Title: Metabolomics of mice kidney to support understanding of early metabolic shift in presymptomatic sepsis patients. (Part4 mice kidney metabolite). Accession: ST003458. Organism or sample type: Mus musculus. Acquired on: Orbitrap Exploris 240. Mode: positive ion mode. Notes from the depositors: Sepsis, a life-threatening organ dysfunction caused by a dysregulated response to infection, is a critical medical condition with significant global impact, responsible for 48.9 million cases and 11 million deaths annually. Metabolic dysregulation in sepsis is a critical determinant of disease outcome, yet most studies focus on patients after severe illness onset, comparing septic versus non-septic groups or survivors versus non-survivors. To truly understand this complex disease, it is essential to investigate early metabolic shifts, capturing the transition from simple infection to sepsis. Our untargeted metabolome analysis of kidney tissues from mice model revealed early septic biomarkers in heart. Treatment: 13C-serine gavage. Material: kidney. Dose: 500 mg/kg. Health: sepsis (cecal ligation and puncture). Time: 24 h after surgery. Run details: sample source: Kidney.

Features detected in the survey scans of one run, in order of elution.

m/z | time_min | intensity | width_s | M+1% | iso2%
172.166 | 1.40 | 7.3e5 | 3 | - | -
111.148 | 1.40 | 6.3e5 | 3 | - | -
288.248 | 1.40 | 6.2e5 | 3 | - | -
89.964 | 1.40 | 5.0e5 | 23 | - | -
173.092 | 1.40 | 4.2e5 | 3 | - | -
332.274 | 1.41 | 3.1e6 | 3 | 16 | -
202.078 | 1.41 | 2.9e6 | 4 | 12 | -
102.091 | 1.41 | 2.7e6 | 4 | 4 | -
323.218 | 1.41 | 2.6e6 | 3 | - | -
85.028 | 1.41 | 1.5e6 | 3 | - | -
163.110 | 1.41 | 1.4e6 | 3 | - | -
279.191 | 1.41 | 7.7e5 | 3 | - | -
275.135 | 1.41 | 6.3e5 | 3 | - | -
188.176 | 1.42 | 1.1e6 | 3 | - | -
248.124 | 1.42 | 7.4e5 | 3 | - | -
245.077 | 1.42 | 4.9e5 | 3 | - | -
263.087 | 1.42 | 3.8e5 | 3 | - | -
173.042 | 1.43 | 1.7e6 | 3 | - | -
69.045 | 1.43 | 5.5e5 | 5 | - | -
104.071 | 1.44 | 1.1e6 | 3 | - | -
235.092 | 1.44 | 9.4e5 | 4 | 9 | -
114.091 | 1.44 | 7.0e5 | 3 | - | -
347.193 | 1.45 | 5.4e5 | 3 | - | -
244.079 | 1.46 | 7.8e5 | 5 | 14 | -
221.113 | 1.46 | 7.4e5 | 3 | - | -
205.082 | 1.46 | 7.3e5 | 3 | - | -
514.172 | 1.48 | 2.4e6 | 3 | 38 | -
161.092 | 1.48 | 2.2e6 | 3 | - | -
215.995 | 1.48 | 1.6e6 | 3 | 9 | 8
337.161 | 1.48 | 1.5e6 | 3 | 18 | -
399.108 | 1.48 | 1.4e6 | 3 | - | -
684.163 | 1.48 | 1.4e6 | 3 | - | -
285.053 | 1.48 | 1.3e6 | 3 | - | -
138.052 | 1.48 | 1.1e6 | 3 | - | -
204.087 | 1.48 | 1.1e6 | 5 | - | -
445.138 | 1.48 | 9.8e5 | 3 | - | -
117.068 | 1.48 | 9.2e5 | 3 | - | -
231.134 | 1.48 | 7.9e5 | 3 | - | -
559.193 | 1.48 | 7.3e5 | 3 | - | -
422.099 | 1.48 | 6.3e5 | 3 | - | -
222.097 | 1.48 | 6.2e5 | 4 | 16 | -
186.076 | 1.48 | 5.8e5 | 5 | 11 | -
398.121 | 1.48 | 5.1e5 | 2 | - | -
384.144 | 1.48 | 4.5e5 | 2 | - | -
162.076 | 1.48 | 4.2e5 | 3 | - | -
137.071 | 1.50 | 1.3e6 | 3 | 9 | -
120.066 | 1.50 | 4.0e5 | 3 | - | -
189.135 | 1.51 | 2.7e6 | 3 | - | -
173.042 | 1.51 | 1.7e6 | 3 | - | -
168.087 | 1.51 | 1.1e6 | 3 | - | -
150.076 | 1.51 | 6.2e5 | 3 | - | -
218.113 | 1.51 | 4.3e5 | 3 | - | -
117.074 | 1.52 | 1.1e6 | 4 | - | -
117.959 | 1.53 | 1.4e6 | 12 | - | -
273.119 | 1.53 | 3.8e5 | 4 | - | -
192.123 | 1.54 | 5.4e5 | 3 | - | -
218.150 | 1.56 | 2.6e6 | 3 | - | -
133.074 | 1.56 | 1.5e6 | 4 | - | -
252.163 | 1.56 | 1.1e6 | 2 | - | -
204.123 | 1.56 | 8.7e5 | 3 | 11 | -
202.137 | 1.56 | 7.1e5 | 2 | - | -
134.027 | 1.56 | 6.8e5 | 2 | - | -
130.086 | 1.56 | 5.6e5 | 3 | - | -
296.134 | 1.56 | 5.1e5 | 6 | - | -
248.160 | 1.56 | 5.0e5 | 2 | - | -
162.956 | 1.56 | 4.9e5 | 3 | - | -
403.267 | 1.56 | 4.3e5 | 2 | - | -
161.092 | 1.56 | 3.9e5 | 2 | - | -
201.632 | 1.56 | 3.8e5 | 3 | - | -
201.087 | 1.57 | 2.3e6 | 3 | 10 | -
244.166 | 1.57 | 2.1e6 | 2 | - | -
191.103 | 1.57 | 1.8e6 | 3 | - | -
249.108 | 1.57 | 1.3e6 | 2 | 11 | -
263.087 | 1.57 | 1.1e6 | 2 | - | -
148.060 | 1.57 | 7.4e5 | 3 | - | -
218.114 | 1.57 | 5.3e5 | 3 | 12 | 21
117.959 | 1.58 | 1.3e6 | 5 | - | -
292.103 | 1.59 | 6.4e5 | 3 | 15 | -
244.129 | 1.59 | 5.0e5 | 3 | - | -
169.097 | 1.60 | 2.4e6 | 3 | 9 | -
102.091 | 1.60 | 1.4e6 | 3 | 4 | -
152.071 | 1.60 | 1.1e6 | 3 | 9 | -
222.112 | 1.62 | 9.1e5 | 14 | - | -
186.106 | 1.62 | 7.7e5 | 3 | 9 | -
132.102 | 1.62 | 4.6e5 | 4 | - | -
277.103 | 1.64 | 9.5e5 | 3 | 12 | -
259.092 | 1.64 | 7.2e5 | 3 | 10 | -
260.124 | 1.64 | 6.8e5 | 4 | 14 | -
84.044 | 1.65 | 5.8e5 | 7 | - | -
116.107 | 1.65 | 4.5e5 | 5 | - | -
117.959 | 1.67 | 1.2e6 | 5 | - | -
217.118 | 1.67 | 9.5e5 | 4 | 10 | -
257.124 | 1.67 | 8.5e5 | 3 | 10 | -
288.228 | 1.68 | 1.1e6 | 4 | 14 | -
217.068 | 1.68 | 8.9e5 | 4 | 9 | -
163.060 | 1.68 | 4.6e5 | 4 | - | -
80.049 | 1.68 | 4.5e5 | 10 | - | -
188.115 | 1.71 | 6.6e5 | 4 | 17 | -
375.224 | 1.71 | 5.7e5 | 4 | 15 | -
74.096 | 1.74 | 1.7e6 | 4 | 5 | -
248.113 | 1.74 | 5.8e5 | 4 | 11 | -
80.049 | 1.74 | 5.4e5 | 3 | - | -
190.107 | 1.74 | 4.0e5 | 3 | 7 | -
141.066 | 1.75 | 1.1e6 | 4 | 8 | -
69.045 | 1.75 | 4.9e5 | 20 | - | -
248.160 | 1.75 | 4.8e5 | 3 | 11 | -
117.959 | 1.76 | 1.4e6 | 5 | 3 | -
281.107 | 1.77 | 2.9e6 | 4 | 14 | 4
204.147 | 1.77 | 7.5e5 | 3 | - | -
302.067 | 1.77 | 5.4e5 | 4 | - | -
144.048 | 1.77 | 5.3e5 | 3 | - | -
89.964 | 1.77 | 5.0e5 | 8 | - | -
176.139 | 1.78 | 6.0e5 | 3 | - | -
187.108 | 1.79 | 2.8e6 | 4 | 9 | -
232.129 | 1.79 | 2.2e6 | 3 | 9 | -
171.076 | 1.79 | 5.8e5 | 4 | 7 | -
317.193 | 1.79 | 4.9e5 | 3 | - | -
259.668 | 1.81 | 6.8e5 | 2 | - | -
173.092 | 1.81 | 6.1e5 | 3 | - | -
375.710 | 1.82 | 2.3e6 | 3 | 41 | -
229.118 | 1.82 | 1.6e6 | 3 | 8 | -
229.130 | 1.82 | 1.4e6 | 3 | 9 | -
278.117 | 1.82 | 8.2e5 | 3 | - | -
399.145 | 1.82 | 6.4e5 | 3 | 20 | -
324.059 | 1.83 | 7.0e5 | 3 | 22 | -
235.119 | 1.83 | 3.8e5 | 3 | - | -
119.090 | 1.84 | 2.5e6 | 3 | 2 | -
73.084 | 1.84 | 2.1e6 | 3 | 2 | -
406.164 | 1.84 | 1.9e6 | 3 | 17 | -
289.085 | 1.84 | 1.7e6 | 3 | 11 | 13
218.011 | 1.84 | 1.4e6 | 4 | 6 | 11
405.156 | 1.84 | 1.0e6 | 3 | - | -
693.233 | 1.84 | 7.5e5 | 3 | - | -
694.240 | 1.84 | 6.9e5 | 3 | 37 | 17
577.162 | 1.84 | 5.9e5 | 3 | 33 | 19
255.098 | 1.84 | 5.6e5 | 3 | 12 | -
522.235 | 1.84 | 4.7e5 | 3 | 27 | -
123.055 | 1.84 | 4.7e5 | 6 | 8 | -
460.083 | 1.84 | 3.9e5 | 3 | 48 | -
335.090 | 1.84 | 3.8e5 | 3 | 16 | -
160.133 | 1.85 | 9.8e5 | 3 | 9 | -
177.087 | 1.86 | 2.1e6 | 3 | 9 | -
389.214 | 1.86 | 8.0e5 | 3 | 19 | -
80.049 | 1.89 | 2.2e6 | 11 | - | -
289.187 | 1.89 | 1.5e6 | 3 | 12 | -
104.071 | 1.89 | 1.2e6 | 3 | 6 | -
222.112 | 1.89 | 8.6e5 | 5 | 13 | -
287.117 | 1.89 | 7.0e5 | 3 | 13 | -
347.204 | 1.89 | 4.8e5 | 3 | - | -
245.113 | 1.90 | 7.5e5 | 3 | - | -
207.097 | 1.90 | 7.0e5 | 3 | - | -
256.275 | 1.90 | 6.0e5 | 2 | - | -
255.145 | 1.90 | 4.9e5 | 3 | - | -
374.215 | 1.90 | 4.0e5 | 3 | - | -
346.209 | 1.91 | 7.5e5 | 3 | - | -
180.069 | 1.91 | 3.8e5 | 3 | - | -
241.130 | 1.92 | 9.7e5 | 3 | 12 | -
334.125 | 1.92 | 6.1e5 | 3 | - | -
74.060 | 1.92 | 3.9e5 | 3 | - | -
118.123 | 1.93 | 6.5e5 | 3 | - | -
84.044 | 1.94 | 1.7e6 | 4 | 5 | -
117.959 | 1.94 | 1.3e6 | 7 | - | -
145.049 | 1.94 | 1.0e6 | 3 | 7 | -
289.187 | 1.95 | 1.3e6 | 3 | 12 | -
89.964 | 1.95 | 4.2e5 | 6 | - | -
246.181 | 1.97 | 2.8e6 | 3 | 11 | -
173.092 | 1.97 | 1.2e6 | 4 | 7 | 1
276.166 | 1.98 | 2.7e6 | 4 | 11 | -
203.103 | 1.98 | 4.8e5 | 13 | 12 | -
212.113 | 1.98 | 4.8e5 | 4 | 9 | -
234.108 | 1.98 | 4.2e5 | 3 | 10 | -
217.068 | 1.99 | 7.7e5 | 4 | 8 | -
272.172 | 2.00 | 2.8e6 | 4 | 11 | -
146.027 | 2.02 | 7.8e5 | 3 | 8 | -
208.111 | 2.02 | 5.9e5 | 3 | - | -
130.086 | 2.02 | 4.7e5 | 4 | 6 | -
117.959 | 2.03 | 1.2e6 | 8 | - | -
89.964 | 2.03 | 5.3e5 | 9 | - | -
100.039 | 2.04 | 5.3e5 | 4 | - | -
262.176 | 2.08 | 1.3e6 | 4 | 12 | -
144.065 | 2.09 | 2.6e6 | 4 | 7 | -
84.044 | 2.09 | 7.1e5 | 6 | - | -
190.964 | 2.10 | 1.0e6 | 4 | 3 | 4
233.113 | 2.13 | 3.0e6 | 4 | 10 | 2
361.220 | 2.14 | 6.9e5 | 4 | 16 | -
264.101 | 2.14 | 6.0e5 | 4 | 8 | -
89.964 | 2.14 | 5.1e5 | 5 | - | -
117.959 | 2.16 | 1.4e6 | 6 | - | -
118.086 | 2.17 | 1.1e6 | 7 | - | -
189.123 | 2.18 | 2.1e6 | 5 | 10 | -
230.113 | 2.18 | 1.2e6 | 4 | 11 | -
72.081 | 2.21 | 5.3e5 | 6 | - | -
201.123 | 2.22 | 5.0e5 | 4 | 11 | -
80.049 | 2.24 | 4.6e5 | 7 | - | -
256.082 | 2.27 | 6.8e5 | 5 | 13 | -
124.039 | 2.27 | 4.6e5 | 5 | 6 | -
158.118 | 2.29 | 1.7e6 | 4 | 9 | -
89.964 | 2.31 | 5.4e5 | 5 | 2 | -
117.959 | 2.33 | 1.4e6 | 7 | - | -
353.029 | 2.34 | 1.3e6 | 3 | 12 | 14
